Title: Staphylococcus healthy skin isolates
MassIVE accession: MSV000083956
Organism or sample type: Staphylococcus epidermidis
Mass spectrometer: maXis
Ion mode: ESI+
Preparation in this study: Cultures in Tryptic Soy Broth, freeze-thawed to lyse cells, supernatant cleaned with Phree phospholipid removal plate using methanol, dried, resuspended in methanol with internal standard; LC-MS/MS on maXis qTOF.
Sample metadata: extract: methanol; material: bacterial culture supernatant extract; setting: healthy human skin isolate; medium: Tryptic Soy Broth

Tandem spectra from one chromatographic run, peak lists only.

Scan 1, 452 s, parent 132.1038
86.096 / 50
87.207 / 5
130.156 / 19
132.101 / 100

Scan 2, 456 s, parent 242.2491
80.949 / 9
184.885 / 8
196.097 / 2
216.126 / 3
242.252 / 100

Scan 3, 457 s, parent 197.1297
91.057 / 12
149.958 / 10
154.960 / 12
169.125 / 13
181.102 / 7
181.193 / 2
197.131 / 100

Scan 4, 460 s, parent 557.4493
156.883 / 8
176.058 / 10
301.106 / 10
301.208 / 100
302.196 / 10
302.220 / 24
303.221 / 7
358.746 / 11
363.210 / 6
370.721 / 13
391.245 / 7
440.834 / 7
483.438 / 12
555.125 / 8

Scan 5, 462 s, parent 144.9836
121.968 / 87
122.095 / 9
131.968 / 20
144.987 / 100

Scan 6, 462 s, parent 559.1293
182.898 / 6
223.064 / 12
224.071 / 6
227.054 / 10
282.043 / 6
292.260 / 8
297.070 / 7
299.070 / 18
354.953 / 7
355.082 / 7
371.028 / 9
373.093 / 16
374.091 / 13
559.134 / 100

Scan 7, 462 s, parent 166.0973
120.082 / 55
124.075 / 16
124.093 / 100
139.118 / 42

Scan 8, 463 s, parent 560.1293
223.093 / 63
268.977 / 41
322.920 / 51
336.792 / 27
376.924 / 100
406.737 / 47
419.293 / 64
503.426 / 18
522.068 / 49
523.419 / 37

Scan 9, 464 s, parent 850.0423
228.915 / 9
236.949 / 10
260.830 / 8
297.884 / 8
338.936 / 10
344.934 / 12
431.946 / 9
441.006 / 9
504.122 / 12
723.274 / 11
807.808 / 8
808.005 / 100
809.007 / 24
831.492 / 8

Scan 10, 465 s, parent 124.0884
121.843 / 6
124.089 / 100

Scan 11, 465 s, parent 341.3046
208.036 / 66
227.086 / 92
239.234 / 100
247.220 / 89
259.079 / 94
285.289 / 84
323.287 / 55
324.218 / 68
324.327 / 58
339.132 / 63
339.352 / 76

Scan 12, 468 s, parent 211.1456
210.971 / 5
211.099 / 9
211.143 / 100

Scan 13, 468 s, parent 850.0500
330.132 / 15
337.953 / 14
346.984 / 13
359.951 / 15
401.740 / 16
431.922 / 13
431.957 / 13
466.976 / 20
543.970 / 15
567.372 / 15
675.988 / 13
807.916 / 16
808.002 / 100
850.062 / 36

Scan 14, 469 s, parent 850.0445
227.933 / 20
245.943 / 26
249.889 / 16
255.919 / 16
257.946 / 17
265.960 / 16
302.826 / 15
320.870 / 16
355.274 / 18
388.694 / 15
655.992 / 24
808.011 / 100
809.003 / 18
812.316 / 16

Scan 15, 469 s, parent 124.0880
123.088 / 15
123.962 / 6
124.039 / 11
124.087 / 100

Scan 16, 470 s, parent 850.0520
194.055 / 15
245.941 / 16
247.167 / 13
296.781 / 18
455.214 / 11
493.051 / 15
627.977 / 17
635.875 / 12
635.991 / 14
807.920 / 24
807.985 / 100
809.016 / 16
847.399 / 15
850.041 / 42

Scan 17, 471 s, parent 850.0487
214.014 / 18
279.974 / 16
319.918 / 15
433.955 / 14
475.203 / 15
489.296 / 15
493.350 / 16
493.401 / 15
523.977 / 20
675.990 / 23
807.911 / 15
808.012 / 100
810.024 / 19
850.057 / 19

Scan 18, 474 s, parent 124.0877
106.071 / 9
124.088 / 100

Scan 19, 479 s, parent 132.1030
86.095 / 32
121.977 / 5
132.104 / 100

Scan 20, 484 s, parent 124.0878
123.098 / 11
123.967 / 7
124.027 / 9
124.087 / 100

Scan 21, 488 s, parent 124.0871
123.053 / 5
123.084 / 6
123.966 / 11
124.035 / 3
124.087 / 100

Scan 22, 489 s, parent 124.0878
115.969 / 4
124.089 / 100

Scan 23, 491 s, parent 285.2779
97.070 / 90
139.110 / 100
140.069 / 73
155.084 / 95
209.189 / 85
265.264 / 95
279.902 / 61

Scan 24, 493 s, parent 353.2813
77.008 / 52
131.085 / 52
165.095 / 71
181.091 / 79
222.051 / 46
240.159 / 67
295.244 / 28
331.309 / 76
351.242 / 100
351.298 / 45

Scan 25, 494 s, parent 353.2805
131.089 / 10
179.094 / 14
186.984 / 3
236.178 / 10
237.109 / 9
238.177 / 8
268.977 / 7
331.304 / 7
332.294 / 18
337.312 / 11
349.042 / 9
351.207 / 7
351.658 / 5
353.280 / 100

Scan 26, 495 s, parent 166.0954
110.076 / 38
124.093 / 100

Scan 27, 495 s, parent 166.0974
79.390 / 13
166.095 / 100

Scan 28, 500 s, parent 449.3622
291.097 / 100
342.788 / 87
358.275 / 62
374.347 / 87
431.232 / 71
447.292 / 75

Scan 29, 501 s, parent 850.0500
166.016 / 18
252.035 / 16
256.974 / 17
259.826 / 17
259.946 / 16
318.928 / 22
319.930 / 16
359.949 / 15
675.973 / 16
676.023 / 17
808.007 / 100
808.959 / 15
847.538 / 15
850.052 / 33

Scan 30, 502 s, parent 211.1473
98.059 / 100
153.038 / 49
154.073 / 68
193.148 / 58

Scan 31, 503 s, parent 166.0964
124.087 / 10
166.095 / 100

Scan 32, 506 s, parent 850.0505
184.895 / 12
230.918 / 18
245.946 / 18
248.899 / 17
319.856 / 11
334.171 / 12
418.946 / 12
452.815 / 14
462.997 / 12
580.784 / 10
675.968 / 11
807.915 / 20
807.994 / 100
850.055 / 53

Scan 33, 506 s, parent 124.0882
123.091 / 7
124.088 / 100

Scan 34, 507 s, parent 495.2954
117.089 / 8
142.944 / 6
199.095 / 6
230.241 / 5
251.098 / 8
263.956 / 5
284.816 / 12
288.162 / 5
295.095 / 7
402.230 / 5
441.407 / 6
493.385 / 7
493.561 / 5
495.299 / 100

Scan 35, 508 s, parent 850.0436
190.943 / 19
227.921 / 19
248.905 / 35
297.946 / 17
299.064 / 18
299.902 / 18
319.931 / 17
441.992 / 16
482.930 / 20
488.689 / 19
498.304 / 16
553.418 / 16
808.002 / 100
808.989 / 27

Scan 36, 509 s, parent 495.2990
89.061 / 16
107.960 / 12
121.093 / 14
197.089 / 22
284.816 / 17
426.324 / 11
432.338 / 15
433.017 / 16
435.189 / 18
438.742 / 10
451.251 / 10
461.408 / 12
493.544 / 17
495.301 / 100

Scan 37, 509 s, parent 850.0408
210.919 / 13
219.089 / 13
233.923 / 13
247.940 / 11
407.172 / 10
460.702 / 11
496.318 / 12
519.012 / 11
561.885 / 13
655.959 / 18
675.974 / 14
807.886 / 12
807.999 / 100
808.993 / 15

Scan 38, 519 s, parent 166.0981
120.080 / 26
124.092 / 9
149.075 / 9
166.100 / 100

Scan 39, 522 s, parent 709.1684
117.072 / 9
167.058 / 8
184.848 / 8
244.024 / 9
286.009 / 14
288.820 / 9
317.150 / 13
332.965 / 9
333.965 / 8
342.755 / 7
371.109 / 8
384.974 / 9
467.107 / 10
707.175 / 100

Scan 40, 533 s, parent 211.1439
138.131 / 10
211.143 / 100

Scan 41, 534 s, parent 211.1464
184.153 / 13
211.143 / 100

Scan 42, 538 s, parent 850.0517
153.077 / 8
182.127 / 10
227.935 / 10
247.900 / 8
257.943 / 8
291.209 / 8
447.294 / 8
451.947 / 11
624.832 / 11
675.969 / 12
808.010 / 100
809.010 / 36
811.004 / 9
850.046 / 59

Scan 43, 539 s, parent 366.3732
98.097 / 26
111.117 / 14
128.115 / 27
150.023 / 33
181.162 / 15
213.227 / 18
221.079 / 16
254.099 / 29
295.122 / 19
330.023 / 18
349.350 / 20
366.378 / 100

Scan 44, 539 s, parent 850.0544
236.964 / 13
323.089 / 15
392.999 / 14
407.309 / 13
491.285 / 13
563.963 / 29
583.971 / 18
675.911 / 18
675.994 / 13
807.894 / 14
808.007 / 100
808.987 / 16
809.011 / 21
850.045 / 57

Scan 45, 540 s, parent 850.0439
192.139 / 13
211.085 / 11
220.116 / 11
233.172 / 16
255.081 / 12
451.954 / 18
514.986 / 13
543.949 / 15
565.915 / 11
695.977 / 12
807.904 / 16
808.007 / 100
809.009 / 14
850.034 / 51

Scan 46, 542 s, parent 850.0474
187.085 / 19
236.956 / 14
255.922 / 15
358.933 / 13
408.984 / 13
543.953 / 14
563.950 / 20
583.964 / 15
655.970 / 20
685.439 / 16
693.995 / 16
773.342 / 16
807.989 / 100
809.033 / 16

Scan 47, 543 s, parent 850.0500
166.108 / 14
185.118 / 18
222.966 / 12
378.897 / 14
471.966 / 11
655.983 / 14
685.405 / 16
685.446 / 18
686.444 / 12
807.876 / 13
807.996 / 100
809.007 / 22
809.988 / 12
850.040 / 18

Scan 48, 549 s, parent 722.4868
327.076 / 9
383.140 / 20
439.199 / 17
440.197 / 10
495.265 / 33
496.266 / 13
551.331 / 36
552.313 / 11
607.393 / 13
608.396 / 13
663.454 / 100
664.452 / 26
685.406 / 9
685.447 / 11

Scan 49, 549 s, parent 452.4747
87.046 / 100
148.874 / 58
228.225 / 87
233.116 / 87
256.262 / 95
433.120 / 45
450.110 / 100

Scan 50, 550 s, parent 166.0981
124.073 / 8
166.099 / 100

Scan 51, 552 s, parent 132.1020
121.967 / 35
132.103 / 100

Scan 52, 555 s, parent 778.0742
167.044 / 20
223.061 / 17
285.007 / 22
300.069 / 17
355.072 / 35
359.027 / 16
416.774 / 16
429.926 / 28
446.032 / 17
503.091 / 16
561.922 / 17
693.928 / 40
693.985 / 100
736.037 / 16

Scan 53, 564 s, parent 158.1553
100.063 / 17
158.159 / 100

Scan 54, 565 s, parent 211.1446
123.114 / 11
138.114 / 10
148.125 / 11
164.076 / 11
182.041 / 7
183.121 / 7
183.149 / 11
185.130 / 9
211.147 / 100

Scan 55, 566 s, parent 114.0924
113.064 / 19
114.058 / 18
114.093 / 100

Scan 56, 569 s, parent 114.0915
112.898 / 2
114.092 / 100

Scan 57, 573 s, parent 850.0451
87.048 / 28
232.923 / 20
236.959 / 25
285.013 / 28
286.017 / 21
299.056 / 31
355.024 / 22
359.025 / 23
371.100 / 22
415.973 / 27
445.116 / 40
808.004 / 100
808.976 / 24
850.052 / 45

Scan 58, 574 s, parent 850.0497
292.222 / 14
297.044 / 17
355.077 / 19
356.067 / 14
359.043 / 22
371.104 / 40
372.107 / 14
373.053 / 15
373.093 / 21
391.933 / 14
544.957 / 14
655.972 / 13
807.995 / 100
808.998 / 20

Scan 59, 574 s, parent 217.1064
131.853 / 3
159.968 / 19
180.148 / 13
192.971 / 34
200.005 / 13
201.098 / 13
217.102 / 100

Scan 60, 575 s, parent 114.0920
114.062 / 10
114.091 / 100
